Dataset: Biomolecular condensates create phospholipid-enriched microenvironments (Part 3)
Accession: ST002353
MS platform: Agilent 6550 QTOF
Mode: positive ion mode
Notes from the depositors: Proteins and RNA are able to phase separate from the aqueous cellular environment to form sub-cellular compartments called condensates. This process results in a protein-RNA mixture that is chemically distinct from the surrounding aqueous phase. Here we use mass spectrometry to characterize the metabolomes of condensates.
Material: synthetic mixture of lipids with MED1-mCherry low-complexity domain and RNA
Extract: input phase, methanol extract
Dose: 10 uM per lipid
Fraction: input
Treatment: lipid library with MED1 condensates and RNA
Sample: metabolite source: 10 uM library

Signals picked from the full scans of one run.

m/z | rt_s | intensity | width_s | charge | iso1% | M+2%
185.056 | 604 | 1.8e4 | 9 | - | - | -
209.154 | 604 | 1.3e4 | 31 | - | - | -
357.270 | 604 | 1.2e4 | 8 | - | - | -
299.231 | 604 | 1.1e4 | 12 | - | - | -
427.282 | 604 | 9.5e3 | 17 | - | - | -
349.017 | 604 | 9.4e3 | 17 | - | - | -
339.229 | 604 | 8.4e3 | 17 | - | - | -
137.096 | 605 | 2.3e4 | 10 | - | - | -
195.185 | 605 | 1.8e4 | 12 | - | - | -
367.223 | 605 | 1.4e4 | 20 | - | - | -
355.296 | 605 | 1.4e4 | 32 | - | - | -
193.159 | 605 | 1.2e4 | 8 | - | - | -
227.201 | 605 | 1.2e4 | 14 | - | - | -
323.269 | 605 | 1.1e4 | 6 | - | - | -
210.187 | 605 | 1.1e4 | 7 | - | - | -
277.251 | 605 | 9.4e3 | 12 | - | - | -
372.344 | 606 | 2.0e4 | 10 | - | - | -
291.130 | 606 | 2.0e4 | 10 | - | - | -
219.100 | 606 | 9.7e3 | 10 | - | - | -
153.091 | 606 | 8.9e3 | 6 | - | - | -
747.479 | 606 | 8.5e3 | 14 | - | - | -
242.284 | 607 | 3.3e4 | 12 | - | - | -
326.204 | 607 | 3.0e4 | 45 | - | - | -
226.179 | 607 | 2.2e4 | 10 | - | - | -
200.200 | 607 | 9.6e3 | 6 | - | - | -
371.048 | 608 | 2.5e4 | 9 | - | - | -
319.167 | 608 | 1.3e4 | 11 | - | - | -
482.307 | 609 | 1.6e4 | 8 | - | - | -
227.206 | 609 | 1.3e4 | 5 | - | - | -
198.128 | 609 | 1.1e4 | 5 | - | - | -
309.253 | 610 | 2.5e4 | 8 | - | - | -
554.393 | 610 | 2.3e4 | 9 | - | - | -
810.413 | 610 | 1.6e4 | 5 | - | - | -
257.933 | 611 | 2.7e4 | 17 | - | - | -
181.169 | 611 | 1.9e4 | 10 | - | - | -
312.362 | 611 | 1.5e4 | 7 | - | - | -
574.317 | 612 | 3.3e4 | 9 | 1 | 36 | -
282.207 | 612 | 2.3e4 | 10 | - | - | -
139.086 | 613 | 3.6e4 | 10 | - | - | -
185.092 | 613 | 3.2e4 | 23 | - | - | -
211.180 | 614 | 1.7e4 | 9 | - | - | -
309.216 | 615 | 2.0e4 | 7 | - | - | -
167.154 | 617 | 2.1e4 | 9 | - | - | -
316.073 | 619 | 3.9e4 | 4 | - | - | -
317.067 | 619 | 2.4e4 | 5 | - | - | -
921.222 | 620 | 2.8e4 | 5 | - | - | -
173.092 | 621 | 3.8e4 | 24 | - | - | -
153.138 | 626 | 2.4e4 | 8 | - | - | -
185.164 | 627 | 3.6e4 | 8 | - | - | -
369.384 | 627 | 2.2e4 | 6 | - | - | -
222.148 | 628 | 3.0e4 | 7 | - | - | -
352.232 | 628 | 2.9e4 | 8 | - | - | -
125.107 | 628 | 2.7e4 | 11 | - | - | -
323.134 | 628 | 1.8e4 | 6 | - | - | -
385.091 | 628 | 1.5e4 | 4 | - | - | -
139.122 | 629 | 4.0e4 | 9 | - | - | -
222.115 | 629 | 2.1e4 | 6 | - | - | -
249.108 | 629 | 2.1e4 | 6 | - | - | -
143.081 | 630 | 2.8e4 | 21 | - | - | -
371.075 | 630 | 2.5e4 | 27 | - | - | -
326.204 | 630 | 1.8e4 | 6 | - | - | -
171.148 | 631 | 4.1e4 | 6 | - | - | -
233.113 | 631 | 2.0e4 | 9 | - | - | -
184.045 | 632 | 3.9e4 | 4 | - | - | -
253.190 | 633 | 3.1e4 | 4 | - | - | -
225.073 | 635 | 2.5e4 | 4 | - | - | -
226.191 | 636 | 3.7e4 | 4 | - | - | -
268.238 | 636 | 2.7e4 | 5 | - | - | -
143.118 | 637 | 4.1e4 | 4 | - | - | -
371.076 | 648 | 3.1e4 | 11 | - | - | -
624.139 | 657 | 3.3e4 | 6 | - | - | -
217.082 | 658 | 2.5e4 | 4 | - | - | -
201.087 | 661 | 2.2e4 | 37 | - | - | -
143.082 | 663 | 2.2e4 | 244 | - | - | -
276.217 | 663 | 2.0e4 | 10 | - | - | -
310.260 | 665 | 1.4e4 | 6 | - | - | -
570.361 | 671 | 3.1e4 | 16 | 2 | 57 | -
279.206 | 671 | 2.0e4 | 18 | - | - | -
180.102 | 671 | 1.4e4 | 5 | - | - | -
461.359 | 674 | 1.5e4 | 150 | - | - | -
202.084 | 674 | 1.4e4 | 5 | - | - | -
178.105 | 675 | 2.7e4 | 10 | - | - | -
176.139 | 675 | 2.3e4 | 34 | - | - | -
191.103 | 683 | 3.9e4 | 10 | - | - | -
592.373 | 684 | 3.8e4 | 17 | 2 | 60 | -
473.265 | 687 | 1.7e4 | 151 | - | - | -
412.281 | 692 | 2.2e4 | 146 | - | - | -
336.236 | 692 | 1.1e4 | 22 | - | - | -
306.130 | 693 | 1.1e4 | 7 | - | - | -
208.046 | 694 | 2.3e4 | 15 | - | - | -
291.267 | 694 | 9.4e3 | 7 | - | - | -
179.019 | 695 | 1.5e4 | 9 | - | - | -
614.386 | 698 | 3.9e4 | 16 | 2 | 64 | -
215.150 | 705 | 1.4e4 | 9 | - | - | -
184.073 | 707 | 3.9e4 | 10 | - | - | -
739.318 | 707 | 1.1e4 | 4 | - | - | -
684.235 | 708 | 1.3e4 | 6 | - | - | -
636.400 | 713 | 3.5e4 | 17 | 2 | 64 | -
278.193 | 713 | 2.2e4 | 66 | - | - | -
173.092 | 715 | 3.9e4 | 161 | - | - | -
